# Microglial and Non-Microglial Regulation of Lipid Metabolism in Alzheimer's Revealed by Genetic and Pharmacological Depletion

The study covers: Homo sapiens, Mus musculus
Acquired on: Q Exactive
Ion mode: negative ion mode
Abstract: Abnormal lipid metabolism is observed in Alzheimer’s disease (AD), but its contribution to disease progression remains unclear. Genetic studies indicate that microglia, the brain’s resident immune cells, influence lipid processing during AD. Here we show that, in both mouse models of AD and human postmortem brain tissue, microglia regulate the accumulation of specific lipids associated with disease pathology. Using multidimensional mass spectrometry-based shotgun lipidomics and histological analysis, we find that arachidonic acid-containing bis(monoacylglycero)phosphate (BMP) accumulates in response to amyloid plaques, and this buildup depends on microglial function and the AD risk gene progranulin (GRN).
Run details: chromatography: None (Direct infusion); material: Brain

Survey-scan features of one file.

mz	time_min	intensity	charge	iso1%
807.569	2.36	7.9e4	-	-
874.603	2.36	5.8e4	-	-
689.482	2.36	4.9e4	-	-
918.925	2.41	4.9e4	-	-
738.942	2.43	5.1e4	-	-
902.517	2.44	5.4e4	-	-
780.513	2.46	1.3e5	-	-
781.473	2.48	5.2e4	-	-
858.923	2.48	4.7e4	-	-
696.476	2.50	4.9e4	-	-
579.256	2.51	5.0e4	-	-
893.580	2.51	4.8e4	-	-
608.949	2.54	5.2e4	-	-
858.654	2.55	5.6e4	-	-
920.922	2.57	6.8e5	1	18
798.555	2.57	2.6e5	-	-
509.953	2.57	2.3e5	-	-
609.946	2.57	2.1e5	-	-
886.919	2.57	2.0e5	-	-
736.390	2.57	2.0e5	-	-
776.554	2.57	1.9e5	-	-
786.847	2.57	1.4e5	-	-
825.928	2.57	1.3e5	1	81
769.498	2.57	1.2e5	-	-
888.932	2.57	1.1e5	-	-
586.957	2.57	1.1e5	-	-
822.558	2.57	9.8e4	-	-
821.932	2.57	9.8e4	-	-
958.915	2.57	9.7e4	-	-
813.517	2.57	9.3e4	-	-
760.945	2.57	9.3e4	-	-
810.941	2.57	9.0e4	-	-
850.489	2.57	8.5e4	-	-
795.530	2.57	8.5e4	-	-
859.622	2.57	8.2e4	-	-
558.330	2.57	7.5e4	-	-
780.469	2.57	7.4e4	-	-
625.941	2.57	7.0e4	-	-
935.941	2.57	6.9e4	-	-
758.566	2.57	6.9e4	-	-
877.623	2.57	6.9e4	-	-
861.545	2.57	6.6e4	-	-
988.924	2.57	6.5e4	-	-
825.520	2.57	6.5e4	-	-
617.944	2.57	6.3e4	-	-
736.947	2.57	6.1e4	-	-
758.931	2.57	6.0e4	-	-
693.442	2.57	6.0e4	-	-
866.499	2.57	6.0e4	-	-
836.469	2.57	5.9e4	-	-
792.564	2.57	5.3e4	-	-
660.951	2.57	5.3e4	-	-
894.939	2.57	5.0e4	-	-
691.942	2.57	4.8e4	-	-
986.912	2.58	4.7e5	-	-
954.923	2.58	4.3e5	1	25
886.840	2.58	3.9e5	-	-
854.930	2.58	3.6e5	1	19
920.842	2.58	3.6e5	1	16
654.944	2.58	3.6e5	-	-
754.937	2.58	3.4e5	1	14
554.951	2.58	2.8e5	-	-
720.936	2.58	2.7e5	-	-
642.942	2.58	2.3e5	-	-
559.950	2.58	2.2e5	2	43
780.513	2.58	1.8e5	-	-
592.946	2.58	1.8e5	-	-
704.941	2.58	1.8e5	-	-
870.924	2.58	1.8e5	-	-
500.959	2.58	1.8e5	-	-
542.949	2.58	1.7e5	-	-
588.952	2.58	1.6e5	-	-
526.954	2.58	1.6e5	-	-
804.934	2.58	1.6e5	-	-
749.529	2.58	1.5e5	-	-
970.915	2.58	1.5e5	-	-
709.940	2.58	1.4e5	1	36
892.925	2.58	1.4e5	-	-
770.932	2.58	1.4e5	-	-
688.946	2.58	1.4e5	-	-
775.931	2.58	1.4e5	-	-
820.849	2.58	1.3e5	-	-
904.926	2.58	1.3e5	-	-
942.921	2.58	1.3e5	-	-
670.939	2.58	1.2e5	-	-
812.533	2.58	1.2e5	-	-
975.916	2.58	1.2e5	-	-
908.920	2.58	1.1e5	-	-
504.954	2.58	1.0e5	-	-
626.947	2.58	9.8e4	-	-
910.934	2.58	9.2e4	-	-
668.960	2.58	9.2e4	-	-
852.838	2.58	9.1e4	-	-
752.941	2.58	9.0e4	-	-
788.939	2.58	8.8e4	-	-
786.927	2.58	7.9e4	-	-
833.514	2.58	7.4e4	-	-
880.608	2.58	7.2e4	-	-
638.949	2.58	6.6e4	-	-
752.556	2.58	6.5e4	-	-
579.445	2.58	5.8e4	-	-
738.943	2.58	5.8e4	-	-
809.932	2.58	5.8e4	-	-
836.923	2.58	5.5e4	-	-
570.946	2.58	5.2e4	-	-
922.605	2.58	5.0e4	-	-
886.441	2.58	4.9e4	-	-
918.925	2.59	9.3e4	-	-
829.487	2.59	7.7e4	-	-
532.296	2.59	6.3e4	-	-
846.498	2.59	6.3e4	-	-
760.582	2.59	5.8e4	-	-
560.400	2.59	5.6e4	-	-
591.400	2.59	5.5e4	-	-
801.481	2.59	5.4e4	-	-
765.536	2.59	5.3e4	-	-
539.262	2.59	5.3e4	-	-
820.602	2.59	4.7e4	-	-
912.456	2.60	5.8e4	-	-
823.523	2.61	9.9e4	-	-
793.555	2.61	7.8e4	-	-
893.580	2.61	6.2e4	-	-
855.520	2.61	4.9e4	-	-
780.512	2.62	9.7e4	-	-
656.572	2.62	4.8e4	-	-
921.612	2.62	4.7e4	-	-
531.302	2.64	5.6e4	-	-
571.108	2.65	5.4e4	-	-
730.563	2.65	5.0e4	-	-
511.370	2.65	4.9e4	-	-
786.927	2.66	6.1e4	-	-
759.470	2.68	4.8e4	-	-
681.500	2.68	4.7e4	-	-
894.573	2.69	6.9e4	-	-
830.481	2.69	6.2e4	-	-
659.516	2.69	4.7e4	-	-
838.536	2.69	5.7e4	-	-
776.546	2.71	1.2e5	-	-
820.462	2.72	6.7e4	-	-
888.663	2.72	6.3e4	-	-
918.592	2.72	6.2e4	-	-
523.228	2.72	4.8e4	-	-
746.557	2.73	5.3e4	-	-
780.513	2.75	1.2e5	-	-
568.265	2.75	5.6e4	-	-
820.602	2.75	5.3e4	-	-
836.469	2.75	5.2e4	-	-
812.537	2.76	9.4e4	-	-
718.533	2.76	5.2e4	-	-
625.941	2.76	6.6e4	-	-
808.558	2.76	5.2e4	-	-
848.651	2.78	1.3e5	-	-
881.536	2.78	5.9e4	-	-
765.537	2.78	5.6e4	-	-
662.535	2.81	4.8e4	-	-
893.486	2.83	1.5e5	-	-
874.485	2.83	5.6e4	-	-
754.493	2.83	5.0e4	-	-
768.513	2.83	9.7e4	-	-
809.933	2.83	6.1e4	-	-
988.925	2.83	5.1e4	-	-
819.571	2.83	4.9e4	-	-
748.522	2.84	2.3e5	-	-
804.468	2.84	6.8e4	-	-
830.482	2.84	6.0e4	-	-
798.555	2.85	2.4e5	-	-
680.571	2.85	4.9e4	-	-
511.370	2.86	6.6e4	-	-
975.917	2.86	5.2e4	-	-
689.482	2.86	5.1e4	-	-
780.513	2.87	1.5e5	-	-
535.230	2.87	5.9e4	-	-
726.453	2.87	5.3e4	-	-
751.426	2.88	6.0e4	-	-
809.587	2.88	6.0e4	1	69
793.554	2.89	7.9e4	-	-
910.460	2.89	5.5e4	-	-
902.517	2.89	5.4e4	-	-
758.930	2.90	6.9e4	-	-
880.609	2.90	5.9e4	-	-
918.925	2.90	5.8e4	-	-
787.527	2.90	2.0e5	-	-
872.633	2.90	6.5e4	-	-
874.649	2.90	4.7e4	-	-
781.555	2.91	6.4e4	-	-
902.635	2.91	5.1e4	-	-
621.286	2.94	6.7e4	-	-
654.556	2.94	5.6e4	-	-
539.262	2.94	5.0e4	-	-
810.941	2.96	5.1e4	-	-
752.556	2.96	6.4e4	-	-
769.392	2.96	5.4e4	-	-
849.593	2.96	4.7e4	-	-
748.522	2.97	2.0e5	-	-
922.605	2.97	4.7e4	-	-
876.583	2.98	7.1e4	-	-
935.941	2.99	6.0e4	-	-
825.520	3.00	5.2e4	-	-
881.536	3.02	6.5e4	-	-
591.400	3.02	5.7e4	-	-
941.915	3.02	5.1e4	-	-
843.627	3.03	5.3e4	-	-
800.562	3.03	5.0e4	-	-
560.451	3.03	4.9e4	-	-
872.634	3.03	4.9e4	-	-
845.543	3.03	4.8e4	-	-
808.558	3.04	6.4e4	-	-
718.528	3.07	6.0e4	-	-
918.592	3.12	4.7e4	-	-
902.517	3.14	5.2e4	-	-
610.448	3.15	4.8e4	-	-
582.434	3.16	5.7e4	-	-
743.438	3.16	4.7e4	-	-
758.931	3.17	5.0e4	-	-
792.565	3.18	5.6e4	-	-
918.925	3.19	4.8e4	-	-
814.719	3.19	4.8e4	-	-
814.512	3.20	6.8e4	-	-
843.626	3.20	5.8e4	-	-
754.493	3.20	5.7e4	-	-
535.230	3.20	5.1e4	-	-
820.603	3.22	4.9e4	-	-
793.555	3.24	8.6e4	-	-
546.311	3.24	5.7e4	-	-
874.649	3.24	4.8e4	-	-
710.947	3.24	4.7e4	-	-
809.587	3.25	5.5e4	-	-
866.499	3.26	7.2e4	-	-
754.512	3.26	5.5e4	-	-
877.623	3.27	6.0e4	-	-
888.932	3.28	5.9e4	-	-
652.949	3.28	5.8e4	-	-
902.948	3.28	5.7e4	-	-
668.960	3.28	5.6e4	-	-
836.923	3.28	5.4e4	-	-
558.330	3.29	5.0e4	-	-
643.445	3.29	4.9e4	-	-
748.522	3.31	2.0e5	-	-
808.927	3.31	7.1e4	-	-
836.469	3.31	5.3e4	-	-
539.262	3.31	5.0e4	-	-
632.445	3.31	4.9e4	-	-
702.541	3.31	4.8e4	-	-
958.915	3.37	7.8e4	-	-
662.535	3.38	5.0e4	-	-
798.555	3.39	2.5e5	-	-
591.399	3.39	5.4e4	-	-
861.545	3.39	5.1e4	-	-
801.481	3.40	5.1e4	-	-
809.933	3.41	7.0e4	-	-
921.845	3.41	5.0e4	-	-
632.445	3.42	5.2e4	-	-
902.948	3.43	5.1e4	-	-
831.521	3.45	4.9e4	-	-
758.566	3.47	6.0e4	-	-
758.931	3.47	4.9e4	-	-
780.513	3.48	1.7e5	-	-
808.927	3.48	7.1e4	-	-
849.593	3.48	5.1e4	-	-
872.634	3.51	5.5e4	-	-
798.554	3.51	2.1e5	-	-
894.939	3.51	6.2e4	-	-
702.541	3.51	4.8e4	-	-
850.518	3.54	4.7e4	-	-
821.932	3.56	4.9e4	-	-
822.558	3.58	7.4e4	-	-
836.468	3.59	4.7e4	-	-
793.554	3.64	7.4e4	-	-
702.541	3.65	5.4e4	-	-
752.555	3.65	5.2e4	-	-
888.932	3.65	4.9e4	-	-
898.505	3.66	4.7e4	-	-
880.610	3.67	5.7e4	-	-
604.513	3.70	5.1e4	-	-
881.536	3.72	4.7e4	-	-
814.719	3.73	5.3e4	-	-
902.948	3.73	5.1e4	-	-
838.631	3.75	6.3e4	-	-
850.489	3.77	5.8e4	-	-
892.644	3.78	8.0e4	-	-
793.555	3.78	6.1e4	-	-
689.482	3.78	4.8e4	-	-
822.558	3.79	8.9e4	-	-
631.485	3.79	5.6e4	-	-
798.555	3.81	2.3e5	-	-
880.609	3.81	6.7e4	-	-
532.295	3.83	5.9e4	-	-
838.536	3.83	5.6e4	-	-
918.925	3.83	4.8e4	-	-
874.603	3.83	4.8e4	-	-
765.537	3.84	5.4e4	-	-
808.558	3.86	7.0e4	-	-
880.608	3.87	7.4e4	-	-
898.504	3.87	4.8e4	-	-
754.493	3.91	4.9e4	-	-
810.941	3.93	4.9e4	-	-
910.934	3.94	5.1e4	-	-
579.445	3.94	4.8e4	-	-
820.539	3.95	4.8e4	-	-
